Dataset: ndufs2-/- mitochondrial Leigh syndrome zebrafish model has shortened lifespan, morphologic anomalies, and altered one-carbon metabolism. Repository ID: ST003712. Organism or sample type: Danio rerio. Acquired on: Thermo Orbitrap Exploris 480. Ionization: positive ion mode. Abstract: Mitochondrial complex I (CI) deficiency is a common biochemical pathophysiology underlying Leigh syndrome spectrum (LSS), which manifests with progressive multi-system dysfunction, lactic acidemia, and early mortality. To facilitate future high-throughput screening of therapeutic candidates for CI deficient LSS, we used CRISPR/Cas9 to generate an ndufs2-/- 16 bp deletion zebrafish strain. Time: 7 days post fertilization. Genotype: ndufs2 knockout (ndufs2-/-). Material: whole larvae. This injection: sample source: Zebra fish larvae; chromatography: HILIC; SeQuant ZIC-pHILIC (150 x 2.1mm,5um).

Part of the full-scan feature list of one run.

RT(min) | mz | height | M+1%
0.65 | 122.081 | 7.0e6 | -
0.67 | 122.082 | 6.3e6 | -
0.70 | 212.096 | 8.9e6 | 9
0.70 | 114.066 | 4.3e6 | -
0.75 | 122.081 | 7.0e6 | 5
0.75 | 118.087 | 2.6e6 | -
0.77 | 112.112 | 2.3e6 | -
0.79 | 577.520 | 5.0e6 | 37
0.79 | 130.159 | 2.6e6 | -
0.79 | 603.536 | 2.2e6 | 47
0.82 | 637.307 | 2.6e7 | 33
0.82 | 654.333 | 1.5e7 | 37
0.82 | 695.360 | 7.2e6 | 37
0.86 | 415.213 | 4.6e7 | 26
0.86 | 432.239 | 1.8e7 | 27
0.86 | 473.266 | 1.3e7 | 24
0.86 | 453.169 | 7.9e6 | 24
0.86 | 437.195 | 3.3e6 | -
0.86 | 281.139 | 2.1e6 | -
0.89 | 878.571 | 2.2e7 | 56
0.89 | 852.556 | 1.1e7 | 52
0.89 | 786.601 | 9.0e6 | -
0.89 | 855.575 | 3.9e6 | 45
0.89 | 836.524 | 3.0e6 | 35
0.89 | 400.379 | 2.5e6 | -
0.91 | 806.571 | 2.5e8 | 50
0.91 | 832.587 | 1.7e7 | 59
0.91 | 792.556 | 1.4e7 | 49
0.91 | 764.524 | 1.3e7 | 43
0.91 | 89.620 | 8.9e6 | -
0.91 | 830.571 | 8.2e6 | 51
0.91 | 820.587 | 8.1e6 | 51
0.91 | 804.555 | 6.8e6 | 51
0.91 | 748.529 | 5.8e6 | 54
0.91 | 84.510 | 5.6e6 | -
0.91 | 828.554 | 5.0e6 | 51
0.91 | 789.621 | 4.6e6 | -
0.91 | 89.731 | 4.4e6 | -
0.91 | 809.580 | 4.1e6 | 11
0.91 | 864.625 | 3.4e6 | 51
0.91 | 764.561 | 2.9e6 | 43
0.91 | 844.527 | 2.6e6 | 45
0.91 | 778.540 | 2.3e6 | 63
0.91 | 372.348 | 2.0e6 | -
0.94 | 780.556 | 6.9e7 | 48
0.94 | 790.576 | 7.2e6 | 48
0.94 | 810.593 | 3.9e6 | 18
0.94 | 89.619 | 2.9e6 | -
0.94 | 776.561 | 2.2e6 | 50
0.96 | 758.571 | 6.4e7 | 46
0.96 | 834.603 | 4.5e7 | 48
0.96 | 782.571 | 3.8e7 | 48
0.96 | 732.555 | 2.7e7 | 41
0.96 | 792.592 | 2.5e7 | 47
0.96 | 766.576 | 6.7e6 | 42
0.96 | 747.574 | 4.8e6 | 20
0.96 | 756.555 | 4.4e6 | 44
0.96 | 744.556 | 3.1e6 | 49
0.96 | 768.592 | 2.7e6 | 51
0.96 | 818.608 | 2.6e6 | 51
0.96 | 820.624 | 2.0e6 | 57
0.98 | 706.540 | 5.2e6 | -
0.98 | 84.622 | 3.9e6 | -
0.98 | 772.587 | 2.6e6 | 49
0.98 | 84.286 | 2.0e6 | -
1.06 | 84.622 | 4.5e6 | -
1.06 | 184.074 | 4.1e6 | -
1.08 | 774.602 | 6.6e6 | 44
1.10 | 760.587 | 2.4e8 | 47
1.10 | 788.618 | 2.3e7 | 48
1.10 | 786.603 | 1.8e7 | 55
1.10 | 746.571 | 9.3e6 | -
1.10 | 707.543 | 2.3e6 | 27
1.13 | 734.571 | 1.5e7 | 46
1.13 | 720.555 | 3.4e6 | 49
1.13 | 748.587 | 2.7e6 | 36
1.13 | 744.592 | 2.6e6 | 55
1.13 | 746.607 | 2.4e6 | -
1.13 | 564.360 | 2.1e6 | 21
1.20 | 788.618 | 2.1e7 | -
1.20 | 476.308 | 4.1e6 | 24
1.20 | 520.334 | 2.8e6 | 21
1.20 | 675.545 | 2.3e6 | -
1.22 | 703.576 | 2.8e7 | 40
1.22 | 741.592 | 8.0e6 | 47
1.22 | 428.374 | 6.4e6 | -
1.22 | 432.281 | 5.4e6 | 19
1.22 | 818.640 | 3.6e6 | 54
1.22 | 472.343 | 2.5e6 | 29
1.22 | 713.561 | 2.1e6 | 37
1.25 | 114.066 | 5.1e6 | -
1.25 | 497.344 | 4.4e6 | -
1.32 | 344.229 | 7.8e6 | 14
1.32 | 388.255 | 6.7e6 | 18
1.32 | 705.583 | 2.5e6 | 13
1.32 | 426.359 | 2.4e6 | -
1.32 | 203.140 | 2.4e6 | -
1.34 | 300.202 | 5.5e6 | 13
1.34 | 283.176 | 4.1e6 | 13
1.34 | 721.587 | 3.4e6 | 51
1.34 | 327.202 | 2.5e6 | 14
1.39 | 192.160 | 1.8e7 | -
1.39 | 400.343 | 9.0e6 | 25
1.39 | 568.341 | 7.0e6 | 29
1.39 | 415.354 | 2.8e6 | 23
1.41 | 524.372 | 1.6e7 | 28
1.41 | 239.150 | 9.3e6 | 10
1.41 | 256.176 | 3.6e6 | 12
1.41 | 189.124 | 2.6e6 | -
1.44 | 114.092 | 4.2e6 | -
1.46 | 522.357 | 7.5e6 | -
1.46 | 782.571 | 5.7e6 | -
1.49 | 195.123 | 9.6e6 | 9
1.51 | 181.026 | 4.1e6 | -
1.51 | 112.112 | 3.3e6 | -
1.51 | 520.341 | 3.1e6 | 36
1.53 | 192.160 | 1.2e8 | 0
1.53 | 550.342 | 1.8e7 | 31
1.53 | 174.149 | 7.1e6 | 10
1.53 | 510.357 | 3.9e6 | 27
1.53 | 282.280 | 2.1e6 | 22
1.56 | 496.341 | 1.3e8 | 26
1.56 | 192.160 | 1.2e8 | 0
1.56 | 344.255 | 2.7e6 | 18
1.58 | 482.325 | 3.2e7 | 22
1.58 | 417.337 | 1.7e7 | -
1.58 | 193.163 | 1.2e7 | 7
1.58 | 786.602 | 6.4e6 | -
1.58 | 482.362 | 4.8e6 | 22
1.58 | 526.294 | 4.2e6 | 26
1.58 | 134.081 | 2.6e6 | -
1.58 | 466.330 | 2.5e6 | 24
1.61 | 454.294 | 2.9e7 | 21
1.61 | 438.299 | 1.2e7 | 25
1.61 | 480.310 | 3.2e6 | 26
1.61 | 151.097 | 2.1e6 | -
1.63 | 245.187 | 6.4e6 | -
1.63 | 314.233 | 3.8e6 | 15
1.63 | 312.218 | 3.0e6 | 17
1.63 | 313.274 | 2.5e6 | 21
1.63 | 382.260 | 2.2e6 | -
1.65 | 208.155 | 3.1e7 | 10
1.65 | 470.385 | 5.4e6 | -
1.65 | 418.341 | 5.3e6 | -
1.65 | 399.327 | 5.2e6 | 31
1.65 | 247.167 | 4.0e6 | 13
1.65 | 206.139 | 2.8e6 | -
1.65 | 341.306 | 2.4e6 | 21
1.65 | 89.071 | 2.4e6 | -
1.68 | 526.315 | 8.0e6 | 27
1.68 | 123.056 | 3.7e6 | 6
1.68 | 286.202 | 3.2e6 | 14
1.68 | 570.284 | 2.3e6 | 30
1.70 | 836.546 | 7.0e6 | 48
1.80 | 260.186 | 2.7e6 | 12
1.80 | 170.129 | 2.4e6 | -
2.11 | 122.081 | 4.5e6 | -
2.11 | 170.129 | 2.7e6 | -
2.16 | 114.066 | 4.0e6 | -
2.23 | 122.081 | 5.5e6 | -
2.25 | 114.066 | 5.9e6 | -
2.35 | 122.081 | 5.1e6 | -
2.35 | 788.618 | 2.1e6 | -
2.40 | 122.081 | 5.0e6 | -
2.47 | 114.066 | 5.4e6 | -
2.54 | 212.096 | 7.8e6 | -
2.54 | 130.159 | 2.4e6 | -
2.56 | 122.081 | 7.3e6 | -
2.56 | 246.171 | 4.8e6 | -
2.56 | 170.129 | 3.6e6 | -
2.63 | 118.087 | 3.0e6 | -
2.73 | 114.066 | 6.2e6 | -
2.75 | 761.590 | 6.0e6 | -
2.75 | 246.171 | 4.8e6 | 13
2.75 | 118.087 | 2.8e6 | -
2.75 | 112.112 | 2.3e6 | -
2.82 | 134.081 | 2.6e6 | -
2.94 | 118.087 | 2.8e6 | -
2.94 | 112.112 | 2.3e6 | -
3.01 | 134.081 | 3.5e6 | -
3.04 | 170.129 | 3.9e6 | -
3.04 | 130.159 | 2.2e6 | -
3.06 | 212.096 | 8.9e6 | -
3.13 | 114.066 | 4.9e6 | -
3.16 | 760.587 | 1.0e7 | -
3.21 | 122.081 | 6.8e6 | -
3.25 | 170.129 | 4.0e6 | -
3.25 | 210.134 | 2.2e6 | 9
3.28 | 212.096 | 9.1e6 | 9
3.28 | 112.112 | 2.4e6 | 9
3.32 | 114.066 | 4.0e6 | -
3.40 | 212.096 | 9.8e6 | -
3.40 | 118.087 | 3.0e6 | -
3.40 | 112.112 | 2.6e6 | -
3.47 | 122.081 | 6.9e6 | -
3.61 | 212.096 | 9.2e6 | -
3.61 | 170.129 | 4.8e6 | -
3.66 | 118.087 | 2.7e6 | -
3.68 | 212.096 | 9.3e6 | -
3.68 | 760.587 | 7.7e6 | -
